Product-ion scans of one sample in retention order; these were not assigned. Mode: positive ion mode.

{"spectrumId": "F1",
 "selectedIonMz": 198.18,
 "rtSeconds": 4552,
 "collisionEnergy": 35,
 "peaks": [[66.80,1370],[68.94,4153],[70.94,1451],[71.86,1278],[78.87,2485],[80.92,5762],[82.86,10000],[85.91,1827],[92.85,3838],[94.87,6499],[96.95,9717],[99.92,3030],[106.85,5981],[108.96,1598],[109.93,1230],[110.94,3479],[113.97,3809],[120.97,5498],[124.96,2761],[128.06,2590],[134.97,1479],[138.76,1509],[142.07,966],[156.01,1010],[163.15,1476],[170.01,1013],[180.03,3716],[181.12,1004]]}

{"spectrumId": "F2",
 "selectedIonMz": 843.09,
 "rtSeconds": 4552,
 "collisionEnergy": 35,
 "peaks": [[521.44,7476],[549.41,5381],[567.30,6113],[575.42,6865],[607.80,10000],[611.26,3135],[652.34,8188],[686.81,2008],[708.86,5552],[717.38,2007],[742.53,4241],[761.09,4858],[769.26,2568],[784.79,1633],[792.51,7153],[795.41,7793],[806.96,6108],[824.88,7979]]}

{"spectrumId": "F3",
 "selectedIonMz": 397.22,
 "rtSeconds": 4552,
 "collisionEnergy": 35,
 "peaks": [[303.07,309],[351.29,302],[355.83,499],[361.31,334],[378.28,939],[379.31,10000],[380.27,479]]}

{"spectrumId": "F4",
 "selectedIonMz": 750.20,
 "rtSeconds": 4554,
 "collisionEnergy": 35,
 "peaks": [[264.86,569],[274.33,391],[309.07,1637],[343.26,527],[417.49,2163],[431.39,861],[435.22,3479],[451.15,1825],[473.48,479],[482.16,748],[497.07,882],[523.33,480],[527.30,2783],[547.47,1031],[551.40,1215],[552.06,747],[616.98,1351],[619.35,1503],[622.83,2046],[660.18,1248],[671.62,2307],[692.73,4456],[705.65,2866],[711.52,882],[726.98,1462],[731.49,10000],[732.22,2556],[733.52,971]]}

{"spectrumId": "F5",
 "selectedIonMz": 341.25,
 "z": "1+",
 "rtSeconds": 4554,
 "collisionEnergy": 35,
 "peaks": [[323.28,441],[324.26,10000]]}

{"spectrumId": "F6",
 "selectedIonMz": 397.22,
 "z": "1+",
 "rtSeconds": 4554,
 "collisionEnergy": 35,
 "peaks": [[248.91,416],[257.27,307],[267.25,363],[269.38,504],[291.19,469],[307.04,320],[309.30,475],[337.13,469],[343.40,379],[351.16,497],[361.33,347],[379.21,10000],[380.03,352],[382.89,564]]}

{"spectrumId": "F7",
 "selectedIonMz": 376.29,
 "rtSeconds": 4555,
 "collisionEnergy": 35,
 "peaks": [[112.28,419],[166.96,406],[169.04,417],[177.22,668],[192.09,550],[211.14,883],[219.52,714],[231.14,710],[255.03,332],[265.17,486],[278.12,396],[279.04,371],[288.18,396],[305.51,535],[308.36,1052],[313.08,2751],[314.91,331],[327.06,779],[331.22,444],[332.37,446],[335.18,339],[340.83,2295],[341.50,792],[344.41,332],[358.12,3877],[359.11,10000],[367.24,778],[374.38,371]]}

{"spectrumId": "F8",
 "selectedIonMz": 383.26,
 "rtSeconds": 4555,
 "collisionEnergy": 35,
 "peaks": [[266.95,304],[277.22,1552],[309.28,812],[323.30,461],[341.76,1132],[347.21,592],[365.26,10000]]}

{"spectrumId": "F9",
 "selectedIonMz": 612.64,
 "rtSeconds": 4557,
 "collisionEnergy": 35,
 "peaks": [[287.29,1339],[298.24,4895],[319.09,2089],[341.26,2183],[353.21,2839],[375.22,1273],[394.96,1653],[405.23,2625],[422.38,2603],[439.35,1278],[440.40,1567],[446.60,1183],[458.81,3367],[471.06,1134],[482.52,2399],[507.24,2751],[524.34,1143],[533.41,5195],[559.48,1421],[569.14,4846],[570.22,1432],[575.64,2177],[585.23,2085],[594.30,10000],[595.39,7056],[603.87,3699],[609.03,2289],[613.00,1185]]}

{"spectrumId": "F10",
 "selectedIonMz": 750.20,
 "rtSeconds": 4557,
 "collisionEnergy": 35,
 "peaks": [[290.93,4680],[315.45,3730],[332.84,1150],[344.88,3608],[423.59,6411],[425.87,4580],[439.25,10000],[440.47,3833],[501.48,1544],[514.31,1254],[517.66,2069],[551.07,4907],[552.47,1227],[559.43,1337],[588.38,4663],[602.28,1234],[617.11,2578],[632.67,3115],[636.04,4041],[651.47,1436],[657.99,4546],[659.65,1686],[671.10,2068],[676.59,4543],[727.75,6426],[731.76,4531],[740.70,5098],[746.68,9155]]}

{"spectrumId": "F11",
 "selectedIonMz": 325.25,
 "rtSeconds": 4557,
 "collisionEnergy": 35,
 "peaks": [[185.05,329],[213.18,327],[247.33,939],[268.15,3098],[269.15,10000],[288.87,684],[307.18,3252]]}

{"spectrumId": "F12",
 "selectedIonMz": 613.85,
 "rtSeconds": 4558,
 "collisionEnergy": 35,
 "peaks": [[211.14,3752],[223.25,3157],[253.01,3667],[306.01,2900],[315.07,2407],[331.28,4219],[332.75,3008],[349.53,3140],[379.31,5640],[385.53,3865],[391.05,3533],[400.89,4478],[413.21,2546],[427.29,2695],[446.36,5059],[455.20,2482],[481.56,5654],[492.37,2632],[499.03,3013],[508.26,3848],[517.47,4817],[554.34,2605],[564.81,9492],[568.58,3074],[570.51,2404],[578.18,3608],[595.36,10000],[596.43,3618]]}

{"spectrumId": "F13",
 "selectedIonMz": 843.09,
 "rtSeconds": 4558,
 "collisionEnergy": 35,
 "peaks": [[256.25,2117],[269.86,1658],[346.11,3950],[416.20,3489],[464.65,1962],[546.35,3801],[571.28,7476],[619.22,2266],[634.42,1963],[667.07,6406],[702.61,2573],[710.91,2114],[718.57,4729],[747.14,2166],[753.45,6816],[761.43,3037],[783.27,7334],[796.42,2876],[797.33,6860],[806.70,1962],[824.35,6230],[825.05,10000],[825.74,1649],[827.16,8989]]}

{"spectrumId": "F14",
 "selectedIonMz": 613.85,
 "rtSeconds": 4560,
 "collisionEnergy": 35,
 "peaks": [[220.81,2365],[232.20,1903],[239.16,3311],[254.85,1393],[279.32,2236],[307.48,3813],[345.04,1810],[349.30,4236],[371.61,3115],[383.31,2089],[399.14,1434],[409.30,2209],[433.00,2161],[442.73,1636],[470.97,1758],[481.28,1766],[489.51,1584],[510.16,3745],[525.44,1439],[539.49,3291],[551.31,1450],[553.23,5244],[569.28,1919],[570.25,1487],[579.59,4277],[582.56,2173],[595.31,8018],[596.20,10000]]}

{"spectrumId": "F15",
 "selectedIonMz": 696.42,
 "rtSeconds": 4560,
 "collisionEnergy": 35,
 "peaks": [[309.21,4753],[337.29,4028],[353.40,2007],[355.14,6465],[357.12,1362],[362.24,2676],[371.18,3081],[381.46,2253],[384.19,1571],[484.79,1570],[495.82,1924],[499.42,3777],[511.05,2322],[516.51,1223],[522.46,3013],[559.15,1604],[620.96,5522],[637.98,3359],[650.04,2109],[651.33,2408],[655.70,1984],[660.22,7241],[666.59,7832],[668.53,5786],[677.86,8911],[678.50,10000],[679.36,2773],[691.75,1738]]}

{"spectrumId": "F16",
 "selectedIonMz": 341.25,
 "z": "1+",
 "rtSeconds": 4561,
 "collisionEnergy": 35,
 "peaks": [[324.20,10000]]}

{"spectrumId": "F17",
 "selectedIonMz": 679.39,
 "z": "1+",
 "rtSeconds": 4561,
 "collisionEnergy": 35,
 "peaks": [[238.05,2438],[255.30,1317],[292.26,1282],[309.27,10000],[313.29,1317],[333.17,1276],[335.29,1482],[369.46,2172],[397.38,1959],[399.02,1440],[405.52,1981],[437.19,2280],[470.42,2966],[491.18,1694],[495.37,1377],[498.03,2793],[521.44,1627],[535.17,3132],[539.19,2690],[591.44,2671],[622.12,2976],[630.39,2072],[638.92,1646],[640.71,2175],[642.78,1372],[644.36,2391],[651.95,2285],[661.32,4734]]}

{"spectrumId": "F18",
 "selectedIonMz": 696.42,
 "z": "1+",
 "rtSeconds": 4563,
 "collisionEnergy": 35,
 "peaks": [[205.09,1187],[238.09,927],[254.36,614],[308.97,638],[312.97,603],[339.10,995],[355.20,9048],[421.73,651],[449.10,690],[469.28,1255],[480.71,894],[508.41,729],[516.01,4875],[520.54,662],[550.12,634],[567.98,1610],[608.52,1355],[638.88,2747],[641.46,891],[650.39,1099],[656.19,946],[659.54,1099],[660.39,788],[664.43,795],[670.03,1124],[677.77,4663],[678.50,10000],[679.54,1042]]}

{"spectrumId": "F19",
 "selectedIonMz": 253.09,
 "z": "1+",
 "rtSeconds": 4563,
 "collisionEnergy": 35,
 "peaks": [[109.75,496],[129.02,445],[129.93,1018],[145.94,992],[150.90,10000],[151.87,8447],[152.97,831],[161.79,1124],[167.25,731],[168.18,501],[170.10,994],[171.99,488],[176.05,1321],[180.20,433],[184.05,559],[193.86,932],[195.06,474],[198.05,1101],[206.06,2288],[208.05,1940],[210.00,532],[211.06,854],[212.38,597],[218.04,1987],[226.02,3401],[236.05,7314],[239.09,3550],[240.22,718]]}

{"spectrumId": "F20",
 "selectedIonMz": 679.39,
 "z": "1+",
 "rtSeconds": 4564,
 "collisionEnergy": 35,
 "peaks": [[309.24,9663],[359.34,1111],[363.25,843],[384.98,809],[413.20,1123],[420.82,1339],[429.34,1333],[493.30,829],[511.38,1033],[517.08,1350],[519.23,774],[521.81,3611],[525.64,722],[530.25,1499],[536.69,2666],[567.00,810],[571.36,777],[587.74,767],[588.99,3684],[590.53,742],[607.54,1196],[608.61,1266],[632.73,2212],[643.00,712],[643.87,1987],[651.34,753],[659.74,693],[661.41,10000]]}

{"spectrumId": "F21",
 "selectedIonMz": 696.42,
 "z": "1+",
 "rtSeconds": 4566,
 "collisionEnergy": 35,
 "peaks": [[263.02,2319],[270.78,1292],[337.32,3809],[344.28,2688],[355.20,6016],[365.28,1426],[466.31,1382],[470.40,2362],[499.27,10000],[504.62,1837],[505.26,2388],[515.97,2886],[539.97,1794],[549.42,1514],[559.15,6099],[573.61,1733],[593.02,1511],[595.97,3162],[632.55,4717],[650.35,2708],[651.47,1124],[652.18,3806],[661.41,6719],[664.12,5039],[677.77,2374],[678.41,9858],[679.24,3718],[686.93,3386]]}

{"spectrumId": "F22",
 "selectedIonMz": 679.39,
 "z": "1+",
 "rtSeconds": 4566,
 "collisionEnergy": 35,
 "peaks": [[200.07,1588],[245.24,1588],[259.25,3369],[278.00,1791],[309.31,10000],[337.26,3298],[367.25,3396],[371.16,1498],[400.15,2303],[403.88,2295],[406.54,7661],[427.22,1843],[438.49,3335],[456.56,1766],[491.15,2976],[585.70,1672],[587.20,2917],[591.69,2656],[607.71,3901],[615.02,2030],[618.68,1947],[625.47,2032],[645.63,7554],[650.23,1514],[651.24,3313],[661.34,7100],[663.36,3816],[679.64,4001]]}

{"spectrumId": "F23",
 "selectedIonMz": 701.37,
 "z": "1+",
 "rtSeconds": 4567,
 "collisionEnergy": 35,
 "peaks": [[365.18,464],[421.24,363],[539.35,10000],[540.38,1915]]}

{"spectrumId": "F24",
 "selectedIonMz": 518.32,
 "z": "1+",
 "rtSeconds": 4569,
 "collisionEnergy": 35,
 "peaks": [[183.99,10000],[500.42,6641]]}

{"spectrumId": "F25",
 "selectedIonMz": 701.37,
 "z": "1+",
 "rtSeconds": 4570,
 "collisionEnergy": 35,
 "peaks": [[365.15,621],[539.36,10000],[540.43,1559]]}

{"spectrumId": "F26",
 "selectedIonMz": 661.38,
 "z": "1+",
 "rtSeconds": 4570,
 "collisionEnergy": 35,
 "peaks": [[243.26,563],[245.22,941],[263.18,937],[273.33,503],[309.18,607],[329.18,861],[333.34,853],[337.24,5938],[339.41,475],[343.36,824],[347.28,612],[353.32,3203],[365.28,520],[371.30,1368],[379.36,620],[389.43,1519],[391.41,613],[403.25,599],[407.22,1493],[415.07,571],[421.22,1118],[427.41,1023],[433.30,483],[445.27,5635],[463.36,6440],[481.27,10000],[499.37,2793],[643.04,1804]]}

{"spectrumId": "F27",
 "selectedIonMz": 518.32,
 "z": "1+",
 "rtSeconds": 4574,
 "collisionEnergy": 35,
 "peaks": [[183.96,10000],[500.33,6206]]}

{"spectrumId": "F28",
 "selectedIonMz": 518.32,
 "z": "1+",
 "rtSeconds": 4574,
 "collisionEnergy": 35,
 "peaks": [[184.03,10000],[185.00,2290],[501.36,7554]]}

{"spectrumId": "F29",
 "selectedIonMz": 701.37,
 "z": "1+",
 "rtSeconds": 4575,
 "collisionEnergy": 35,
 "peaks": [[365.17,546],[421.23,406],[539.36,10000],[540.38,1682]]}

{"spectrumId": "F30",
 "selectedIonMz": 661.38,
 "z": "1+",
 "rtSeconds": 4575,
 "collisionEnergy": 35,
 "peaks": [[245.24,847],[275.30,644],[283.32,497],[288.88,517],[291.38,712],[307.15,673],[317.28,1248],[329.31,1130],[335.30,640],[337.29,5640],[343.26,729],[347.35,1038],[353.40,1953],[365.46,682],[371.36,3562],[379.28,1184],[389.32,1420],[401.60,524],[407.28,704],[421.32,922],[427.34,1398],[433.38,854],[445.39,8525],[463.44,7671],[481.24,10000],[499.38,2927],[642.37,624],[643.27,671]]}

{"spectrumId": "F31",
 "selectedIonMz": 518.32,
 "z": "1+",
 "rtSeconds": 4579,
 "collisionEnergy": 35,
 "peaks": [[183.97,10000],[500.31,5845]]}

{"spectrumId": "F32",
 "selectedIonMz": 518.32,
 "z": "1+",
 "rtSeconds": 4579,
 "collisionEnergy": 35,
 "peaks": [[183.98,10000],[184.96,1572],[500.32,2939],[501.35,4663]]}

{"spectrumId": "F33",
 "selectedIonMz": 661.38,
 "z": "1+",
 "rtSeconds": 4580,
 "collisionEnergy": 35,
 "peaks": [[245.04,899],[263.23,1208],[287.26,651],[289.12,687],[315.28,859],[317.16,1079],[319.38,656],[329.34,1620],[335.17,1385],[337.27,6899],[343.45,870],[345.20,693],[353.36,3149],[359.27,687],[371.35,2524],[379.20,1311],[389.35,1652],[407.27,1506],[417.54,739],[421.37,762],[427.37,1436],[445.25,6792],[463.28,6587],[481.32,10000],[499.35,3228],[527.39,766],[643.11,1948],[643.83,777]]}

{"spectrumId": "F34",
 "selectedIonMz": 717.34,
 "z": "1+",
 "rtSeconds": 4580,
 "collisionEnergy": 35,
 "peaks": [[303.22,1869],[310.19,3928],[313.21,2008],[342.98,4292],[410.18,2373],[421.23,3484],[455.08,3040],[483.23,2808],[485.39,2102],[499.56,2245],[509.25,1666],[511.14,1282],[513.57,1992],[515.45,2847],[529.32,2654],[539.39,1455],[555.45,10000],[574.36,4187],[583.38,1469],[611.16,4851],[613.29,1713],[675.96,2227],[680.87,4485],[681.68,3413],[694.60,4202],[698.14,3831],[700.47,2896],[707.69,8257]]}

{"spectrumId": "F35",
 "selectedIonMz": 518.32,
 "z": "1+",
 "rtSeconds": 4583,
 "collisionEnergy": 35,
 "peaks": [[184.00,10000],[184.99,2234],[500.45,1324],[501.33,6445]]}

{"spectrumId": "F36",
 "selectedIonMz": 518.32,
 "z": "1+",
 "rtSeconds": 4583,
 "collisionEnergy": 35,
 "peaks": [[183.97,10000],[185.00,3828],[186.06,2483],[500.37,350],[501.36,2294],[502.34,9180]]}

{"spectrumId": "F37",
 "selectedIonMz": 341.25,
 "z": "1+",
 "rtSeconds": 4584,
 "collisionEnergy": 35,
 "peaks": [[307.34,328],[325.20,10000]]}

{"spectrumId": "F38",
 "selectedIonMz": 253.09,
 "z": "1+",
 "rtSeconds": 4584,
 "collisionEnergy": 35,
 "peaks": [[128.90,1732],[129.98,1225],[133.94,472],[146.03,1107],[150.94,10000],[151.96,8564],[152.90,743],[161.97,948],[164.00,740],[167.96,692],[169.97,692],[172.09,977],[176.08,2852],[183.16,502],[186.09,622],[188.03,645],[190.01,705],[194.05,927],[198.06,2157],[205.96,967],[208.12,1130],[210.20,974],[218.05,3262],[225.28,570],[226.17,1755],[235.97,8540],[239.09,3459],[253.10,495]]}

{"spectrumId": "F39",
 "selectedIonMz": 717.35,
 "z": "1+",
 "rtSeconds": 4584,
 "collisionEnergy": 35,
 "peaks": [[245.84,461],[271.12,1036],[312.20,648],[321.05,1526],[325.21,411],[327.20,459],[394.07,621],[410.13,433],[418.46,541],[421.25,504],[481.52,479],[491.16,1553],[506.12,842],[535.31,446],[537.60,10000],[551.58,468],[572.33,1139],[584.21,459],[633.37,837],[656.48,1423],[657.68,2153],[667.65,460],[669.98,503],[671.33,616],[681.30,1129],[682.65,525],[686.21,605],[699.79,2068]]}

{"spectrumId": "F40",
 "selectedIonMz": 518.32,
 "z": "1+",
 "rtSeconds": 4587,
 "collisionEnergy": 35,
 "peaks": [[183.95,10000],[184.98,4316],[186.02,2416],[500.51,438],[501.46,3064],[502.41,7583],[503.20,351]]}

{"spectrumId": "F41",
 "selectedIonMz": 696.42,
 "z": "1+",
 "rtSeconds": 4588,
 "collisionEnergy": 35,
 "peaks": [[269.03,1368],[342.44,2454],[351.18,1221],[355.14,3503],[358.28,1631],[386.84,1532],[406.90,3284],[467.59,2352],[471.43,1477],[485.23,1678],[499.05,1689],[504.41,4133],[507.90,1487],[515.99,6382],[523.51,2832],[560.07,1343],[573.91,2278],[591.47,1469],[594.72,1174],[596.50,1753],[620.02,3342],[633.88,1918],[636.51,2487],[661.27,1693],[667.96,1467],[677.33,1748],[678.36,10000],[679.34,4177]]}

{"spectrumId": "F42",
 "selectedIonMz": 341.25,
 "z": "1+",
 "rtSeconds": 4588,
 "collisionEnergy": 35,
 "peaks": [[307.29,399],[325.21,10000]]}

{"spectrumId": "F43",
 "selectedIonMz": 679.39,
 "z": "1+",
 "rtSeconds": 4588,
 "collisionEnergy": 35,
 "peaks": [[254.92,1835],[303.17,1045],[345.20,1409],[367.38,1604],[477.24,2285],[498.42,2250],[503.16,1259],[509.11,830],[515.28,972],[535.36,1787],[549.34,3286],[563.27,3386],[580.14,1569],[588.59,1611],[589.53,1644],[605.30,795],[607.29,1149],[619.37,829],[620.16,1170],[621.23,4304],[631.84,1472],[635.34,2876],[647.28,1036],[657.38,3203],[660.43,1785],[661.14,10000],[661.90,1118],[669.60,5479]]}

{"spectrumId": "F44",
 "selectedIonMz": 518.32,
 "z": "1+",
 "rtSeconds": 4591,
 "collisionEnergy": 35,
 "peaks": [[183.95,10000],[184.96,3984],[186.01,2146],[500.39,763],[501.34,1542],[502.37,8984]]}

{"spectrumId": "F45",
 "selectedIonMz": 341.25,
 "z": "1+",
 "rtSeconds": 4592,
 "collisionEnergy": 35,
 "peaks": [[307.22,469],[325.21,10000]]}

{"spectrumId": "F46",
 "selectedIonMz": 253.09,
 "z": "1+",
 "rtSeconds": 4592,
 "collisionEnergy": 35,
 "peaks": [[129.00,1017],[129.94,1154],[145.97,475],[150.94,10000],[151.93,9985],[152.98,597],[163.79,385],[170.16,340],[171.94,1034],[176.11,806],[180.03,599],[188.13,649],[194.09,1154],[195.14,347],[196.00,389],[198.12,688],[206.01,2344],[208.07,1194],[210.09,856],[211.14,757],[213.11,489],[218.07,2510],[226.12,2161],[232.90,322],[236.16,6699],[238.38,435],[239.19,2246],[253.13,1113]]}

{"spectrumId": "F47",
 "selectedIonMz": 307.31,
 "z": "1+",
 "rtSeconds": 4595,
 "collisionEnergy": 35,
 "peaks": [[94.92,273],[96.90,7144],[97.94,847],[110.15,480],[110.99,1339],[122.96,286],[124.01,272],[125.00,454],[137.16,297],[138.99,765],[151.15,357],[153.13,1198],[167.04,832],[178.92,539],[181.21,682],[193.03,275],[195.05,699],[209.21,689],[223.18,532],[233.09,561],[244.98,287],[249.02,395],[265.27,324],[271.28,334],[278.33,282],[279.25,392],[289.21,1584],[307.42,10000]]}

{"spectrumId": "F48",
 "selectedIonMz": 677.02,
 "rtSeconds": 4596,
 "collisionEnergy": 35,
 "peaks": [[216.93,2433],[345.39,2998],[379.43,2441],[399.42,1915],[404.66,4470],[424.97,2812],[437.35,3025],[457.07,6240],[487.40,2216],[489.32,4834],[501.63,2996],[503.16,4390],[515.29,2742],[529.30,3728],[530.15,3281],[535.04,1906],[538.08,4636],[546.82,6055],[548.61,2786],[556.22,1902],[561.26,3347],[580.44,4033],[588.89,2898],[617.14,2366],[633.18,4441],[641.58,4399],[658.43,10000],[667.58,6211]]}

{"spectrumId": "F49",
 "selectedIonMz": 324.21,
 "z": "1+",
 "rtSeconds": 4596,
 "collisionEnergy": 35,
 "peaks": [[268.13,10000]]}

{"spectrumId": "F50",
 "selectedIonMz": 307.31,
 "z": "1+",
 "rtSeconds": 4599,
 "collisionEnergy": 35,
 "peaks": [[96.83,8530],[97.96,621],[110.95,1520],[122.96,514],[123.94,369],[125.03,740],[136.99,339],[138.94,896],[151.02,309],[153.03,1372],[167.00,911],[181.10,872],[195.09,488],[207.22,399],[209.17,1081],[223.11,615],[233.13,406],[265.28,313],[289.11,1202],[290.27,280],[307.37,10000]]}

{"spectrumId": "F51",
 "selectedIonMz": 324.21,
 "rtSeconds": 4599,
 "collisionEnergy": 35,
 "peaks": [[212.08,301],[268.13,10000]]}

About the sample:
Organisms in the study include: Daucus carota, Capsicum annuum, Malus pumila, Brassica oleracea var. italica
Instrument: LTQ-FT (Thermo Fisher Scientific)
Sample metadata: tissue: fruit; isolate: KDRI2022_SE62_KP008; organism: Capsicum annuum
Dataset: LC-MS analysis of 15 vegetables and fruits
